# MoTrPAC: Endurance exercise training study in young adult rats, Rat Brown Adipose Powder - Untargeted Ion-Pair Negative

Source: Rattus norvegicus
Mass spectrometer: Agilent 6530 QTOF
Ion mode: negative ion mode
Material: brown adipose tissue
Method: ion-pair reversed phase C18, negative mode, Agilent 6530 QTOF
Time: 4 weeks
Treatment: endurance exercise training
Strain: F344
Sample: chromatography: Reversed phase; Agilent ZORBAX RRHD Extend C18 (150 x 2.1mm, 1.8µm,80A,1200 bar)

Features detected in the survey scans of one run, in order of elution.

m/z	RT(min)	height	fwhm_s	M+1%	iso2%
283.253	14.59	3.2e3	7	-	-
938.161	14.59	2.2e3	7	-	-
683.237	14.60	9.1e3	5	23	-
768.211	14.60	4.9e3	6	-	-
974.255	14.60	2.1e3	9	-	-
981.998	14.60	2.0e3	11	-	-
821.009	14.62	9.6e3	10	-	-
905.989	14.62	9.0e3	13	28	25
505.329	14.62	8.8e3	5	29	-
809.572	14.62	5.0e3	15	-	-
592.312	14.62	3.1e3	6	-	-
570.310	14.62	2.7e3	21	-	-
1164.005	14.62	2.4e3	12	83	-
688.206	14.62	2.4e3	5	-	-
588.296	14.62	2.1e3	11	-	-
554.280	14.62	2.1e3	29	-	-
1011.999	14.62	2.0e3	8	88	-
745.447	14.64	7.7e3	5	39	-
227.195	14.64	7.3e3	6	-	-
844.921	14.64	5.0e3	5	-	-
754.498	14.64	4.3e3	5	-	-
1160.913	14.64	3.3e3	10	-	-
767.425	14.64	2.7e3	5	-	-
1115.998	14.64	2.3e3	7	-	-
143.986	14.64	2.1e3	40	-	-
297.232	14.64	2.1e3	10	-	-
1055.999	14.64	2.0e3	8	-	-
544.355	14.64	2.0e3	12	-	-
568.085	14.65	2.6e3	5	-	-
602.318	14.65	2.4e3	8	-	-
475.163	14.65	2.0e3	9	-	-
824.529	14.67	6.2e3	5	53	32
1070.181	14.67	6.0e3	7	-	-
363.177	14.67	4.5e3	4	-	-
979.453	14.67	3.8e3	7	70	-
293.169	14.67	3.6e3	5	-	-
62.986	14.67	2.2e3	31	-	-
653.065	14.67	2.1e3	10	-	-
902.231	14.67	2.0e3	8	-	-
314.164	14.69	8.8e3	6	-	-
808.569	14.69	8.2e3	20	-	-
990.967	14.69	6.1e3	14	-	-
647.309	14.69	4.9e3	9	43	-
1075.948	14.69	4.8e3	11	-	-
489.349	14.69	4.6e3	16	-	-
1149.402	14.69	2.4e3	6	-	-
644.311	14.69	2.4e3	8	-	-
611.301	14.69	2.0e3	5	-	-
624.333	14.70	9.2e3	9	45	-
985.210	14.70	9.0e3	8	-	-
824.539	14.70	7.4e3	5	-	-
816.263	14.70	7.1e3	9	42	-
323.165	14.70	4.8e3	6	32	-
1155.171	14.70	4.3e3	6	-	-
1000.282	14.70	4.3e3	6	-	-
902.243	14.70	2.9e3	6	-	-
822.021	14.70	2.7e3	6	-	-
597.283	14.70	2.3e3	5	-	-
402.288	14.70	2.2e3	11	-	-
1021.312	14.70	2.1e3	6	-	-
1023.998	14.70	2.1e3	4	-	-
822.586	14.70	2.0e3	14	-	-
478.140	14.70	1.9e3	5	-	-
637.342	14.72	2.4e3	8	-	-
659.329	14.72	2.2e3	6	-	-
600.321	14.72	2.1e3	9	-	-
544.261	14.74	4.7e3	42	-	-
556.337	14.74	3.0e3	5	-	-
131.941	14.75	2.1e3	51	-	-
542.300	14.75	2.1e3	21	-	-
554.298	14.77	2.4e3	18	-	-
130.945	14.79	9.0e3	30	-	-
571.854	14.79	6.6e3	6	-	-
656.831	14.79	6.5e3	6	-	-
401.898	14.79	6.2e3	7	-	-
850.221	14.79	4.8e3	8	-	-
826.786	14.79	4.7e3	5	-	-
706.273	14.79	4.5e3	6	-	-
489.366	14.79	3.9e3	8	-	-
911.762	14.79	3.9e3	6	-	-
996.742	14.79	2.9e3	5	-	-
822.611	14.79	2.1e3	33	-	-
495.298	14.79	2.0e3	14	-	-
544.280	14.80	8.4e3	6	-	-
741.809	14.80	6.2e3	6	-	-
546.300	14.80	2.9e3	6	-	-
1046.348	14.80	2.6e3	6	-	-
402.263	14.84	2.5e3	7	-	-
531.274	14.85	7.1e3	7	-	-
829.297	14.85	2.3e3	11	44	-
552.332	14.87	9.9e3	7	-	-
407.188	14.87	7.9e3	11	-	-
826.470	14.87	7.7e3	4	51	-
502.285	14.87	5.5e3	4	-	-
496.143	14.87	5.4e3	13	-	-
933.431	14.87	2.7e3	5	-	-
849.456	14.87	2.7e3	3	-	-
225.186	14.87	2.4e3	6	-	-
335.191	14.87	2.3e3	5	-	-
557.310	14.87	2.2e3	12	-	-
592.394	14.87	2.1e3	11	-	-
669.297	14.87	2.0e3	6	-	-
976.306	14.89	6.9e3	6	47	-
592.252	14.89	4.8e3	7	26	-
1019.610	14.89	3.9e3	5	-	-
501.360	14.89	2.7e3	4	-	-
653.376	14.89	2.2e3	7	-	-
561.257	14.90	1.0e4	5	26	-
566.330	14.90	9.8e3	6	28	-
929.494	14.90	7.8e3	6	51	21
921.231	14.90	7.1e3	5	32	-
594.342	14.90	6.3e3	4	-	-
646.234	14.90	6.0e3	4	-	-
802.469	14.90	5.6e3	4	48	-
588.314	14.90	4.4e3	5	-	-
1014.472	14.90	4.2e3	5	56	-
660.348	14.90	4.2e3	6	31	-
1006.209	14.90	4.0e3	5	-	-
731.212	14.90	3.6e3	4	-	-
503.334	14.90	3.3e3	7	-	-
1099.450	14.90	3.1e3	6	-	-
816.189	14.90	2.9e3	4	-	-
1091.187	14.90	2.4e3	4	-	-
824.452	14.90	2.4e3	4	-	-
1184.428	14.90	2.3e3	5	-	-
829.526	14.90	2.2e3	5	-	-
415.354	14.90	2.0e3	12	-	-
835.049	14.92	5.5e3	12	37	-
568.313	14.92	4.6e3	9	36	-
297.244	14.92	3.9e3	8	-	-
1005.007	14.92	3.8e3	12	-	-
852.585	14.92	2.3e3	7	78	-
651.376	14.94	9.3e3	11	51	-
673.358	14.94	8.8e3	8	38	23
750.072	14.94	7.4e3	12	35	-
850.470	14.94	6.1e3	5	-	-
758.335	14.94	5.5e3	11	56	-
694.234	14.94	5.4e3	5	33	-
843.313	14.94	4.6e3	8	50	24
920.027	14.94	4.4e3	13	-	-
835.514	14.94	4.4e3	4	41	-
303.233	14.94	4.4e3	6	-	-
594.300	14.94	4.2e3	5	-	-
928.290	14.94	3.4e3	11	-	-
435.212	14.94	3.3e3	4	-	-
1013.267	14.94	3.1e3	7	49	-
872.453	14.94	3.0e3	7	44	-
1098.246	14.94	2.3e3	7	45	-
864.191	14.94	2.2e3	4	-	-
388.181	14.94	2.1e3	9	-	-
506.348	14.94	2.0e3	5	-	-
609.257	14.95	8.8e3	6	38	-
892.516	14.95	7.2e3	4	50	-
714.298	14.95	7.1e3	7	39	-
811.514	14.95	6.9e3	4	50	21
972.371	14.95	6.5e3	5	51	18
1002.322	14.95	3.9e3	8	44	-
1026.320	14.95	3.6e3	8	48	-
412.163	14.95	3.4e3	11	-	-
799.276	14.95	3.2e3	4	-	-
944.943	14.95	3.1e3	6	-	-
706.284	14.95	3.0e3	5	-	-
779.210	14.95	3.0e3	5	-	-
884.253	14.95	2.3e3	4	-	-
497.141	14.95	2.2e3	8	-	-
957.430	14.95	2.0e3	6	-	-
411.242	14.97	6.4e3	5	20	-
953.494	14.97	4.8e3	5	70	-
482.349	14.97	3.8e3	6	40	-
740.256	14.97	3.3e3	5	-	-
925.166	14.97	2.8e3	6	-	-
825.235	14.97	2.6e3	5	-	-
161.094	14.97	2.3e3	5	-	-
205.083	14.97	2.0e3	7	-	-
1043.611	14.99	8.6e3	4	63	23
670.234	14.99	8.3e3	6	-	-
945.232	14.99	6.7e3	5	33	-
687.325	14.99	5.9e3	4	40	-
755.211	14.99	5.3e3	5	31	-
1030.209	14.99	4.6e3	5	-	-
485.324	14.99	4.3e3	5	-	-
1128.589	14.99	4.0e3	5	-	-
1038.471	14.99	3.1e3	6	-	-
854.503	14.99	2.7e3	6	-	-
1001.563	14.99	2.4e3	5	-	-
741.245	15.00	8.9e3	4	29	-
1148.653	15.00	8.5e3	5	66	34
684.351	15.00	5.3e3	5	48	-
826.222	15.00	5.2e3	4	25	-
1114.624	15.00	4.7e3	4	-	-
455.269	15.00	3.1e3	5	-	-
62.988	15.00	2.2e3	25	-	-
655.421	15.02	9.5e3	5	33	-
543.308	15.02	8.4e3	6	-	-
620.357	15.02	5.6e3	5	-	-
540.332	15.02	4.6e3	7	38	-
1175.600	15.02	3.5e3	4	42	-
1104.590	15.02	3.4e3	5	-	-
911.200	15.02	3.0e3	5	-	-
970.355	15.02	2.4e3	5	48	-
